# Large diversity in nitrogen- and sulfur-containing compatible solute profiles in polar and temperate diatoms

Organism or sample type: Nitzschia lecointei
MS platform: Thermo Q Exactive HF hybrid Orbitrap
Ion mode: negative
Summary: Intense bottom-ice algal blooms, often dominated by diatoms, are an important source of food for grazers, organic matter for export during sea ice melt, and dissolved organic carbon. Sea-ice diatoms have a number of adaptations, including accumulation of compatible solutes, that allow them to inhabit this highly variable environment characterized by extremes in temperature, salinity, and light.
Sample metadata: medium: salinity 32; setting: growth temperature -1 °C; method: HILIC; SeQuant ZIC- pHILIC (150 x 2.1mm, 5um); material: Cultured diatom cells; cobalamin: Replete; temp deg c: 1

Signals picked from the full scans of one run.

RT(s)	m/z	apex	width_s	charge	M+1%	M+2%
694	197.022	3.8e6	12	1	6	-
694	78.958	1.2e6	12	-	-	-
699	403.149	9.6e5	11	1	18	-
701	128.034	7.3e6	13	1	6	-
702	146.045	5.0e7	13	1	6	1
702	317.055	7.6e6	11	1	11	4
702	106.040	6.7e6	4	1	6	-
702	102.055	6.6e6	14	1	5	-
702	83.024	1.7e6	4	-	-	-
702	60.983	1.2e6	8	-	-	-
704	61.001	1.2e6	35	-	-	-
704	132.029	1.0e6	4	-	-	-
706	329.031	8.4e5	13	-	-	-
710	61.987	2.2e6	5	-	-	-
711	214.048	3.1e6	11	1	8	-
715	132.029	1.9e7	14	1	4	3
715	242.080	8.8e5	11	-	-	-
716	106.040	7.9e6	6	-	-	-
716	107.035	3.0e6	5	-	-	-
716	88.039	2.1e6	13	-	-	-
716	83.024	2.1e6	4	-	-	-
716	109.040	2.0e6	4	-	-	-
716	145.051	1.4e6	4	-	-	-
716	65.013	1.4e6	5	-	-	-
716	91.029	1.3e6	5	-	-	-
717	60.984	8.1e5	6	-	-	-
719	60.869	7.2e5	12	-	-	-
721	61.987	2.5e6	12	-	-	-
721	60.983	1.2e6	26	-	-	-
722	147.029	8.2e5	15	-	-	-
723	101.023	1.2e6	11	-	-	-
724	121.043	7.6e6	10	1	5	-
724	145.013	3.1e6	10	1	6	-
724	117.018	2.9e6	11	1	5	-
724	167.997	2.0e6	11	-	-	-
724	171.015	1.5e6	11	-	-	-
726	65.013	1.6e6	4	-	-	-
726	83.024	1.6e6	8	-	-	-
726	92.024	7.4e5	5	-	-	-
727	61.000	1.2e6	21	-	-	-
729	61.115	7.9e5	23	-	-	-
729	60.869	7.8e5	10	-	-	-
730	60.983	7.9e5	7	-	-	-
732	61.987	2.8e6	11	-	-	-
732	175.061	7.2e5	15	-	-	-
735	193.071	6.0e6	12	1	8	-
739	60.983	1.2e6	12	-	-	-
741	145.051	1.2e6	6	-	-	-
744	323.029	8.6e5	13	1	14	-
745	165.019	2.4e6	12	1	9	-
747	60.983	9.5e5	7	-	-	-
748	60.967	7.4e5	9	-	-	-
751	90.970	1.0e6	133	-	-	-
752	74.993	1.3e6	184	-	-	-
752	60.983	1.2e6	5	-	-	-
753	61.987	2.8e6	21	-	-	-
754	109.040	1.9e6	5	-	-	-
754	65.013	1.2e6	4	-	-	-
754	145.051	1.0e6	4	-	-	-
754	68.013	7.6e5	4	-	-	-
757	61.000	1.2e6	44	-	-	-
758	133.013	2.0e6	15	-	-	-
766	90.970	1.1e6	54	-	-	-
768	106.040	7.4e6	11	-	-	-
768	61.987	2.8e6	14	-	-	-
768	83.024	2.4e6	10	-	-	-
768	107.035	2.2e6	11	-	-	-
768	91.029	1.2e6	9	-	-	-
768	145.051	8.6e5	9	-	-	-
773	61.000	1.3e6	58	-	-	-
776	65.013	1.2e6	4	-	-	-
777	415.146	8.7e6	12	1	19	4
777	132.056	1.2e6	10	-	-	-
777	478.142	1.1e6	11	1	13	-
779	60.967	9.4e5	8	-	-	-
783	94.979	3.0e6	5	-	-	-
784	60.869	8.2e5	13	-	-	-
784	61.115	8.0e5	18	-	-	-
785	171.991	8.9e5	12	-	-	-
788	94.979	2.7e6	52	-	-	-
789	65.013	1.2e6	6	-	-	-
795	301.163	3.1e7	13	1	11	-
795	106.040	9.0e6	7	1	5	-
795	83.024	3.2e6	4	-	-	-
795	107.035	3.0e6	7	-	-	-
795	109.040	2.4e6	7	-	-	-
795	91.029	1.7e6	7	-	-	-
795	145.051	1.6e6	6	-	-	-
795	65.013	1.5e6	4	-	-	-
795	68.013	1.1e6	4	-	-	-
795	92.024	1.1e6	4	-	-	-
795	136.051	9.4e5	4	-	-	-
795	134.035	8.9e5	4	-	-	-
795	131.035	8.8e5	6	-	-	-
795	82.029	8.4e5	4	-	-	-
795	122.035	7.4e5	5	-	-	-
797	60.869	7.9e5	5	-	-	-
799	60.983	1.3e6	15	-	-	-
799	132.056	1.2e6	10	-	-	-
800	80.964	7.2e5	98	-	-	-
801	399.131	7.2e5	9	-	-	-
802	98.955	1.6e6	5	-	-	-
809	95.983	6.4e6	8	-	-	-
810	140.976	1.0e7	9	-	-	-
811	60.983	1.3e6	6	-	-	-
815	118.941	1.2e6	33	-	-	-
815	65.013	8.0e5	5	-	-	-
816	61.996	1.0e6	715	-	-	-
817	96.976	1.5e6	18	-	-	-
817	96.713	9.6e5	5	-	-	-
819	330.842	1.8e6	15	-	-	-
819	97.008	1.0e6	14	-	-	-
819	176.997	7.3e5	16	-	-	-
820	194.927	2.3e8	15	1	0	9
820	79.956	6.2e6	16	-	-	-
820	314.865	5.9e6	14	-	-	-
820	195.926	3.3e6	14	-	-	-
820	176.916	2.8e6	13	-	-	-
820	316.861	1.6e6	13	-	-	-
820	60.983	1.5e6	21	-	-	-
821	96.959	1.4e9	16	1	0	5
821	97.958	1.1e7	17	-	-	-
821	216.909	3.5e6	20	-	-	-
821	292.895	9.9e5	9	-	-	-
822	315.865	8.1e5	15	-	-	-
822	81.952	7.2e5	12	-	-	-
823	96.909	1.8e6	10	-	-	-
823	96.713	1.4e6	7	-	-	-
823	60.967	1.2e6	12	-	-	-
823	97.010	9.6e5	7	-	-	-
824	97.205	1.4e6	14	-	-	-
824	61.000	1.0e6	38	-	-	-
825	216.897	1.5e6	21	-	-	-
826	174.937	9.3e5	24	-	-	-
827	96.713	1.1e6	9	-	-	-
829	107.035	1.8e6	6	-	-	-
830	152.917	7.2e5	28	-	-	-
831	60.992	7.1e8	718	-	-	-
831	136.939	1.6e6	30	-	-	-
831	128.034	8.0e5	23	-	-	-
835	61.995	1.0e7	718	-	-	-
836	61.115	7.6e5	34	-	-	-
836	60.869	7.2e5	16	-	-	-
837	61.000	1.3e6	44	-	-	-
837	60.983	9.9e5	9	-	-	-
838	88.987	4.3e6	18	-	-	-
838	94.979	2.0e6	8	-	-	-
838	60.983	1.4e6	24	-	-	-
839	62.996	7.6e6	719	-	-	-
845	191.019	4.5e6	10	1	7	-
847	91.029	1.5e6	10	-	-	-
853	60.983	1.3e6	21	-	-	-
854	106.040	1.3e7	4	1	5	-
854	107.035	4.1e6	4	-	-	-
854	83.024	3.8e6	4	-	-	-
854	109.040	3.4e6	4	-	-	-
854	65.013	2.4e6	4	-	-	-
854	132.056	2.1e6	7	-	-	-
854	145.051	1.8e6	4	-	-	-
854	92.024	1.3e6	4	-	-	-
854	68.013	1.3e6	4	-	-	-
854	136.051	1.3e6	4	-	-	-
854	131.035	1.2e6	4	-	-	-
854	82.029	1.2e6	4	-	-	-
854	148.051	1.1e6	4	-	-	-
854	66.009	1.1e6	4	-	-	-
854	122.035	1.0e6	4	-	-	-
854	163.062	1.0e6	4	-	-	-
854	134.035	1.0e6	4	-	-	-
854	82.040	9.7e5	4	-	-	-
854	95.024	9.2e5	5	-	-	-
854	110.035	8.5e5	4	-	-	-
854	120.056	8.5e5	4	-	-	-
854	81.045	8.4e5	4	-	-	-
854	130.040	7.9e5	4	-	-	-
854	105.045	7.9e5	4	-	-	-
854	123.055	7.6e5	4	-	-	-
854	121.051	7.6e5	12	-	-	-
854	118.040	7.2e5	4	-	-	-
854	157.051	7.2e5	4	-	-	-
858	94.979	2.2e6	11	-	-	-
859	60.869	7.2e5	10	-	-	-
861	60.983	1.3e6	21	-	-	-
862	194.927	1.4e6	3	-	-	-
867	212.075	4.1e7	718	-	-	-
867	156.012	8.5e6	728	1	7	-
867	94.979	2.1e6	11	-	-	-
867	214.071	1.9e6	718	-	-	-
870	116.927	1.1e6	42	-	-	-
871	65.013	7.8e5	5	-	-	-
875	94.979	2.2e6	30	-	-	-
877	61.000	1.3e6	25	-	-	-
881	61.001	9.8e5	9	-	-	-
884	106.040	8.0e6	41	-	-	-
884	83.024	1.8e6	8	-	-	-
884	132.056	1.6e6	27	-	-	-
884	145.051	1.1e6	7	-	-	-
884	105.045	7.9e5	40	-	-	-
884	131.035	7.3e5	28	-	-	-
886	60.983	1.1e6	17	-	-	-
